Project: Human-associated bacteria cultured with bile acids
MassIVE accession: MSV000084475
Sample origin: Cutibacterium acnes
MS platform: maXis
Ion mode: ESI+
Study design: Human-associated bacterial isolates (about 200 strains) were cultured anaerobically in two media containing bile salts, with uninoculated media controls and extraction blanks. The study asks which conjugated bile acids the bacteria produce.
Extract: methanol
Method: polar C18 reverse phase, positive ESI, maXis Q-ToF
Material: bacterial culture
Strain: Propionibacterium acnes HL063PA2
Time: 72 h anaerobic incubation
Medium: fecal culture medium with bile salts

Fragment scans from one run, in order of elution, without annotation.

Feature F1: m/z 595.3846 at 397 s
+++ (> 20 %): 595.3845 | ++ (5–20 %): 120.9880; 184.8865; 237.1661; 252.1539; 252.8779; 253.9462; 261.1812; 264.2674; 312.3195; 313.2884; 320.8581; 321.8547; 346.7911; 391.2234; 420.3646; 592.4690 | + (≤ 5 %): 132.9879; 158.9633; 211.0312; 255.1852; 262.1936; 290.8598; 324.8943; 410.1225; 454.2628; 464.7142; 581.5267

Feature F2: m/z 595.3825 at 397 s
+++ (> 20 %): 200.9514; 252.8759; 595.3795 | ++ (5–20 %): 90.9744; 128.9541; 184.8881; 254.8756; 257.1909; 264.2589; 280.9212; 282.1984; 310.9240; 320.8570; 324.9939; 407.0607; 463.1583; 533.3037; 579.4645 | + (≤ 5 %): 131.0875; 316.9832; 333.2150; 354.3347; 391.2300; 422.8534; 499.3269; 536.2615; 547.8396; 565.2241

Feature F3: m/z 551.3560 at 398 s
+++ (> 20 %): 551.3533 | ++ (5–20 %): 158.9628; 184.0718; 214.1869; 229.0423; 272.1927; 286.1076; 287.1412; 307.1541; 345.1776; 345.2352; 363.1890; 390.2610; 411.2367; 413.2701; 415.2633; 437.2664; 465.1912; 465.2924; 475.4928; 532.3500; 537.0914; 548.3732; 549.2480; 549.3420 | + (≤ 5 %): 85.1005; 306.2077; 435.9441

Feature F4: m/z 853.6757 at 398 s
+++ (> 20 %): 184.0708; 310.9290; 378.9144; 514.8926; 670.6106; 671.6218; 794.6028; 795.6061; 853.6855 | ++ (5–20 %): 86.0980; 127.0531; 158.9656; 226.9527; 242.9435; 246.9087; 264.2687; 305.9818; 326.8969; 424.3723; 446.8977; 506.1685; 594.7910; 672.6110; 792.5632; 793.6426; 794.4382; 796.5969; 797.6188

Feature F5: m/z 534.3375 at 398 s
+++ (> 20 %): 534.3439 | ++ (5–20 %): 128.9595; 197.0752; 200.9493; 226.9399; 264.2676; 280.9957; 282.2784; 285.2627; 300.0550; 302.8518; 317.2110; 331.1762; 338.9731; 350.0737; 366.8549; 376.1947; 468.3057; 468.9870; 493.2148; 497.1655; 500.1517; 529.6371; 531.3088; 531.3487; 531.3801; 531.4921; 532.3167

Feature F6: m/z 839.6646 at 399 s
+++ (> 20 %): 158.9617; 184.0738; 226.9499; 362.9251; 654.6147; 655.6168; 656.5972; 657.6053; 780.5909; 781.5945; 839.6692 | ++ (5–20 %): 125.0010; 138.0553; 165.0418; 200.9533; 291.9843; 430.9102; 501.0008; 652.6211; 653.6195; 658.6036; 660.5848; 776.6031; 778.6154; 779.6060; 835.4708; 837.4811; 837.6703

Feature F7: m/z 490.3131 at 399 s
+++ (> 20 %): 490.3114 | ++ (5–20 %): 80.9490; 82.9449; 90.9750; 128.9530; 140.9595; 158.9629; 226.9525; 252.8777; 265.1606; 267.1247; 284.3046; 284.8185; 299.0019; 320.1445; 348.9081; 352.8964; 379.1937; 382.3464; 401.1251; 410.1550; 429.3126; 448.3092; 475.3974; 487.3832

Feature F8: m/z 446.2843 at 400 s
+++ (> 20 %): 128.9503; 443.3324; 446.2859 | ++ (5–20 %): 85.1015; 90.9756; 94.0276; 158.9680; 183.0901; 184.0701; 184.9837; 192.1005; 218.0793; 233.1914; 377.2554; 378.2382; 385.2401; 390.3125; 405.3396; 427.2224; 429.2058; 443.2895; 444.3003; 444.3324; 444.4229 | + (≤ 5 %): 417.0539

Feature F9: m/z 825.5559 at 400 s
+++ (> 20 %): 184.0733; 825.5527 | ++ (5–20 %): 86.0960; 158.9595; 640.5935; 641.5984; 642.5963; 643.5872; 688.6185; 764.5815; 767.5762 | + (≤ 5 %): 89.0564; 124.9967; 126.0508; 146.9881; 226.9524; 265.2549; 265.2718; 290.0838; 367.3009; 438.8914; 626.6722; 758.5657; 765.6118; 766.5853; 822.6793; 823.5282; 823.6666

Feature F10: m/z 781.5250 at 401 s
+++ (> 20 %): 781.5260 | ++ (5–20 %): 158.9572; 184.0734; 598.5402; 599.5582; 723.5577 | + (≤ 5 %): 90.9824; 146.9803; 172.9809; 200.9482; 206.8941; 310.9219; 322.8922; 343.2216; 362.9194; 392.8398; 403.2433; 408.7792; 446.9046; 472.8937; 521.5286; 532.2619; 577.3266; 600.5709; 617.6529; 722.5456; 753.3898; 765.0410

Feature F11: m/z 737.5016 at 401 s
+++ (> 20 %): 184.0729; 737.5020 | ++ (5–20 %): 200.9558 | + (≤ 5 %): 86.0958; 90.9729; 128.9563; 175.1074; 185.0817; 204.0866; 226.9491; 242.9533; 264.2779; 302.2472; 326.8983; 367.1875; 378.9077; 394.7991; 400.8986; 420.8819; 446.3454; 516.5326; 542.3081; 588.2133; 599.0223; 633.7370; 697.4659; 735.4557; 735.6221

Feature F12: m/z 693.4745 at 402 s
+++ (> 20 %): 693.4768 | ++ (5–20 %): 226.9505 | + (≤ 5 %): 90.9778; 128.9494; 130.0852; 138.0605; 150.9309; 174.9526; 184.0758; 184.8943; 200.9505; 216.9278; 224.8824; 226.0696; 302.8601; 353.9080; 367.1847; 382.0758; 421.2944; 423.1818; 448.2183; 486.9399; 487.2252; 506.2691; 552.5429; 572.2295; 672.9762; 691.9579

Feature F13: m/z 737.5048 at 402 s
+++ (> 20 %): 184.0712; 226.9509; 737.5039 | ++ (5–20 %): 90.9759; 117.0937; 158.9630; 185.0775; 186.0755; 200.9489; 227.9570; 264.2682; 358.3142; 396.8803; 419.3052; 444.2691; 501.1399; 532.9985; 549.3246; 598.0720; 598.3166; 601.0746; 601.5322; 673.4931; 681.7081; 688.8246; 733.6340; 735.4552; 735.6982

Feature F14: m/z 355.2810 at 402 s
+++ (> 20 %): 355.2822 | ++ (5–20 %): 78.0049; 82.9465; 87.0229; 91.0517; 107.0840; 116.0591; 119.0520; 121.1004; 131.0548; 133.0665; 135.0788; 143.0876; 145.1005; 147.1154; 157.0996; 184.8837; 190.1686; 235.1684; 241.1926; 247.1332; 247.1664; 249.2629; 263.2054; 291.2308; 297.2706; 298.2596; 315.2678

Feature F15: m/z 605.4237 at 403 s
+++ (> 20 %): 200.9507; 605.4244 | ++ (5–20 %): 158.9632 | + (≤ 5 %): 90.9759; 144.0624; 226.8731; 226.9501; 267.1808; 268.8668; 269.1346; 300.8656; 310.9216; 336.9276; 346.7811; 347.7900; 361.2645; 413.3674; 427.3207; 439.2039; 442.3379; 459.2335; 459.3498; 479.1780; 489.2644; 528.3581; 540.3173; 592.3574; 603.4658

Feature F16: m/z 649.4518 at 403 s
+++ (> 20 %): 649.4488 | ++ (5–20 %): 90.9664; 174.9526; 218.9063; 242.8478; 242.9398; 264.2650; 320.7876; 331.1771; 361.2819; 364.3222; 369.3423; 379.0396; 385.2081; 406.2818; 453.2539; 484.9977; 630.6353; 647.4296; 647.4670 | + (≤ 5 %): 156.9943; 184.8903; 200.9517; 237.0708; 265.2698; 318.8965; 322.9164; 618.6077

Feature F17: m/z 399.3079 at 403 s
+++ (> 20 %): 399.3080 | ++ (5–20 %): 184.8873; 254.1888; 264.2598; 298.2715; 315.1512; 397.2934 | + (≤ 5 %): 363.1909

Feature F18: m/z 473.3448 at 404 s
+++ (> 20 %): 473.3478 | ++ (5–20 %): 90.9747; 200.9519; 252.1525 | + (≤ 5 %): 82.9448; 135.0020; 140.0640; 145.0962; 152.1483; 205.0725; 220.1199; 242.8480; 254.0421; 289.0836; 308.1049; 332.2481; 333.2350; 337.1531; 341.0104; 343.2169; 346.2322; 379.0962; 411.2115; 458.0013; 458.3400

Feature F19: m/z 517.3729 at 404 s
+++ (> 20 %): 517.3700 | ++ (5–20 %): 86.0978; 128.8300; 145.1011; 252.8751; 253.8779; 257.2640; 264.2735; 264.9249; 304.9566; 336.9292; 400.1571; 448.9849; 515.3561; 515.4488 | + (≤ 5 %): 97.0626; 97.0989; 135.0013; 174.9520; 234.9620; 304.1522; 311.0942; 326.1091; 377.2609; 377.2881; 476.4344; 514.3319; 514.4117

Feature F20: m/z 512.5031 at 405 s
+++ (> 20 %): 88.0773; 256.2639; 283.2622; 284.2670; 512.5058 | ++ (5–20 %): 102.0895; 121.0979; 128.9498; 228.2349; 257.2661; 258.2761; 274.2740; 311.2993 | + (≤ 5 %): 80.9451; 90.9773; 97.1024; 107.0827; 121.0613; 126.1033; 133.0685; 133.9953; 259.0809; 275.1353; 285.2698; 303.8608; 306.8441; 312.3072; 396.3952

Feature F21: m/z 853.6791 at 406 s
+++ (> 20 %): 86.0943; 158.9647; 184.0694; 310.9289; 668.6041; 670.6116; 671.6133; 794.6042; 795.6034; 853.6812 | ++ (5–20 %): 146.9825; 187.9028; 216.9410; 226.9490; 313.2631; 378.9166; 395.8803; 445.2374; 446.9002; 510.1073; 582.8800; 668.8113; 670.8994; 673.6127; 792.5785; 796.6158; 797.6082; 851.6650

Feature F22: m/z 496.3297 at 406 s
+++ (> 20 %): 90.9778; 158.9626; 226.9494; 496.3271 | ++ (5–20 %): 81.1120; 209.1588; 219.0642; 240.2757; 244.9756; 248.9754; 270.9341; 275.1905; 288.9437; 315.1594; 328.8297; 342.2529; 344.8655; 358.9598; 375.1740; 377.2343; 425.2363; 432.3362; 434.3228; 452.2692; 455.3103; 480.5000; 493.2194; 494.3793

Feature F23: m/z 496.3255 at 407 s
+++ (> 20 %): 90.9755; 158.9653; 226.9504; 496.3276 | ++ (5–20 %): 197.1165; 198.9616; 222.9355; 252.8765; 360.2690; 362.8561; 369.2561; 477.3102; 494.2787 | + (≤ 5 %): 83.0612; 91.9789; 159.9703; 185.0164; 195.0032; 249.1143; 257.0361; 262.1477; 294.9383; 352.9481; 366.1588; 369.3383; 425.1979; 431.2834; 493.3141

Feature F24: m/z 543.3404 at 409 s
+++ (> 20 %): 407.2389; 543.3431 | ++ (5–20 %): 200.9524; 273.1797; 283.2617; 408.2425 | + (≤ 5 %): 90.9757; 116.0788; 138.0687; 184.8895; 187.1113; 201.9563; 232.1407; 256.2733; 274.1900; 280.1587; 294.8654; 341.2168; 409.2474; 410.8372; 414.2038; 476.3038; 479.5315; 488.2781; 498.1754; 503.4540; 525.3448; 537.2997

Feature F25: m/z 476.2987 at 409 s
+++ (> 20 %): 474.2838; 476.2986 | ++ (5–20 %): 273.1844; 420.2330; 474.3425 | + (≤ 5 %): 83.0617; 91.0523; 106.9508; 123.1170; 150.0645; 155.9647; 189.0264; 191.1067; 202.9578; 212.1964; 215.0530; 269.2054; 336.1213; 354.2738; 388.1942; 398.3922; 415.3162; 418.2206; 421.2353; 449.2701; 473.3330; 473.7893; 474.2395

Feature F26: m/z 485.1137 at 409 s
+++ (> 20 %): 485.1111 | ++ (5–20 %): 79.0574; 90.9763; 109.0239; 135.1172; 158.0189; 224.0572; 237.1139; 284.8551; 304.1284; 422.7675; 437.2571; 483.4888 | + (≤ 5 %): 311.2959; 347.1877; 385.2409; 426.6968; 442.3458; 483.2570

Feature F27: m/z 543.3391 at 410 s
+++ (> 20 %): 200.9510; 407.2412; 408.2499; 476.3018; 540.4586; 543.3357 | ++ (5–20 %): 90.9760; 128.9487; 161.1287; 174.9588; 184.8878; 201.9571; 226.9537; 277.1384; 280.1404; 291.1458; 297.8463; 322.1772; 360.2201; 407.1025; 426.3574; 471.3634; 474.2799; 479.7070; 485.1089; 500.1698; 540.5441; 541.4499

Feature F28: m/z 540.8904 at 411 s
+++ (> 20 %): 200.9526; 256.2628; 264.2641; 407.2359 | ++ (5–20 %): 90.9763; 102.0903; 170.9678; 184.8858; 206.9900; 228.2075; 252.2700; 257.2705; 258.2752; 265.2742; 275.2798; 282.2767; 283.1287; 283.2858; 285.3005; 312.2939; 335.1627; 336.9878; 355.0696; 392.2657; 395.2643; 408.2447; 469.3150; 497.3384

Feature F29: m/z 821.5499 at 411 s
+++ (> 20 %): 184.0725 | ++ (5–20 %): 185.0758; 821.5591 | + (≤ 5 %): 186.0762; 766.5750

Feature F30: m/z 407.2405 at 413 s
+++ (> 20 %): 407.2434 | ++ (5–20 %): 184.0725; 264.2719; 405.1749 | + (≤ 5 %): 87.0975; 128.9509; 154.0799; 184.8886; 186.0448; 200.9484; 254.8685; 262.2392; 265.2685; 331.1684; 351.1758; 405.2810; 405.3218

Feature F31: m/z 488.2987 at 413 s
+++ (> 20 %): 488.2991 | ++ (5–20 %): 158.9627; 432.2338 | + (≤ 5 %): 80.9473; 90.9740; 117.9999; 120.9850; 177.0944; 194.8589; 207.1324; 218.9165; 219.0067; 242.8531; 265.2604; 285.0112; 345.1920; 402.3430; 433.2361; 434.2552; 437.0782; 479.7763; 486.3099; 486.5082

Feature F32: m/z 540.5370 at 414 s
+++ (> 20 %): 200.9511; 256.2622; 257.2679; 264.2701; 284.2955; 311.2955; 540.5359 | ++ (5–20 %): 80.9478; 90.9761; 102.0923; 219.1019; 226.1885; 269.9397; 282.2785; 283.2639; 284.2655; 285.2576; 312.3037; 407.2382; 419.1901 | + (≤ 5 %): 82.0649; 123.0442; 256.2174; 267.2705; 294.8613; 305.0864; 311.2502; 468.2798

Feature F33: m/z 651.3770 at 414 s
+++ (> 20 %): 651.3724 | ++ (5–20 %): 99.0835; 122.0916; 125.0961; 174.9527; 184.0759; 200.9521; 223.9695; 242.9378; 248.8838; 254.8736; 265.2688; 280.1586; 328.9697; 378.8331; 395.1999; 502.4972; 595.3106; 647.4490; 648.3799; 648.4503; 648.4996; 649.1064; 649.4437 | + (≤ 5 %): 93.0609; 252.2616; 289.1285; 293.9942

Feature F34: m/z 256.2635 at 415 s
+++ (> 20 %): 256.2639 | ++ (5–20 %): 85.0665; 102.0881; 114.0889; 145.1369 | + (≤ 5 %): 83.0615; 88.0750; 111.0723; 144.1393; 177.1635; 195.1172; 254.1813

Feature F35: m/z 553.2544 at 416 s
+++ (> 20 %): 553.2560 | ++ (5–20 %): 90.9759; 419.1829; 550.6288; 551.6336 | + (≤ 5 %): 80.9434; 81.0700; 85.0999; 137.1338; 158.9645; 211.0577; 252.2697; 259.9319; 264.2676; 278.9514; 299.2194; 311.0872; 345.7117; 420.1835; 438.2692; 438.3285; 505.2705; 509.2260; 515.9766; 522.2626; 534.4946; 539.2319; 551.3497

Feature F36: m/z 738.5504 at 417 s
+++ (> 20 %): 738.5507 | ++ (5–20 %): 484.3353; 735.4997; 735.5627 | + (≤ 5 %): 85.1003; 90.9737; 164.0082; 184.0768; 198.1510; 200.9487; 201.9596; 226.9543; 243.1243; 291.0766; 396.8804; 397.1682; 430.9167; 491.8103; 521.1334; 571.3473; 617.3548; 674.5015; 692.5179; 693.5043; 693.5438; 695.7819; 736.1368; 736.4951

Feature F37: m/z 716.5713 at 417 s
+++ (> 20 %): 174.9518; 252.2679; 264.2674 | ++ (5–20 %): 184.0693; 200.9510; 242.9389; 253.2703; 265.2717; 282.2788; 283.2782; 310.9241; 506.4894; 507.4893; 518.4971; 519.4949 | + (≤ 5 %): 184.8922; 236.9878; 239.0881; 264.9261; 266.2653; 272.2639; 325.2093; 377.2487; 437.2737; 536.5157; 648.9392; 698.5427; 714.4761

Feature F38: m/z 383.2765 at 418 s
+++ (> 20 %): 383.2781 | ++ (5–20 %): 80.9459; 83.0621; 145.0995; 177.0137; 184.8893; 218.2048; 262.1572; 271.1650; 281.1386; 316.1800; 326.2093; 365.3203

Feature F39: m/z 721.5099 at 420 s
+++ (> 20 %): 184.0721; 310.9261; 721.5035 | ++ (5–20 %): 80.9477; 90.9764; 140.1007; 158.9621; 174.9527; 177.1108; 185.0766; 200.9510; 218.9146; 247.2386; 252.9750; 264.2745; 265.2700; 326.9015; 336.9325; 378.9165; 403.7413; 404.8336; 446.2968; 446.9031; 657.2953; 658.6168; 666.4948; 699.5850; 718.7863

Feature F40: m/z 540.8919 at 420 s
+++ (> 20 %): 200.9514; 256.2640 | ++ (5–20 %): 90.9758; 226.9469; 257.2680; 264.2665; 265.2825; 282.2793; 283.2631; 284.2947; 311.2942; 312.2945; 336.9192 | + (≤ 5 %): 82.0663; 102.0948; 108.9901; 125.0248; 201.9551; 222.9551; 258.2596; 268.9577; 284.2372; 290.8527; 322.8652; 353.1962; 507.4788; 530.8194; 539.2929

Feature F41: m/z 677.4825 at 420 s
+++ (> 20 %): 200.9519; 336.9254; 677.4852 | ++ (5–20 %): 90.9769; 226.9534; 264.2675; 675.4324; 675.6030 | + (≤ 5 %): 95.0830; 132.9647; 144.0649; 174.9494; 240.8307; 252.2748; 252.9673; 265.2668; 268.9502; 272.9673; 281.1450; 283.8050; 293.2955; 297.7550; 339.2534; 374.3051; 395.2559; 432.0018; 482.9761; 663.6695

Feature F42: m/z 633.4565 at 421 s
+++ (> 20 %): 90.9755; 158.9635; 226.9497; 633.4560 | ++ (5–20 %): 188.1028; 264.2657; 294.9330; 362.9261; 631.9109 | + (≤ 5 %): 147.9953; 250.2505; 252.2790; 265.2747; 294.0587; 304.1387; 348.2845; 429.2401; 432.9337; 433.2170; 450.2220; 469.3385; 492.2377; 537.1990; 604.4493; 612.3676; 630.4431; 631.4639; 631.6012

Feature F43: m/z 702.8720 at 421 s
+++ (> 20 %): 158.9646; 226.9523 | ++ (5–20 %): 90.9768; 184.0752; 294.9369; 362.9300 | + (≤ 5 %): 91.9834; 120.9877; 137.1335; 158.9077; 207.9693; 226.8734; 227.9551; 247.0553; 294.8735; 300.9020; 317.2212; 324.2799; 331.1941; 361.1573; 432.8594; 602.9913; 633.5177; 636.9351; 670.4366; 699.6400; 700.4714; 700.9724

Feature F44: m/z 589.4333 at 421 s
+++ (> 20 %): 184.8899; 252.8796; 279.1562; 589.4310 | ++ (5–20 %): 80.9534; 83.0109; 90.9762; 97.0623; 111.1162; 128.9520; 153.0506; 177.0485; 200.0024; 226.9549; 250.0549; 253.1138; 253.1568; 253.8821; 304.2916; 320.8678; 386.8503; 393.2347; 530.4626; 545.8530; 586.7037; 586.8770; 587.4501; 587.5612
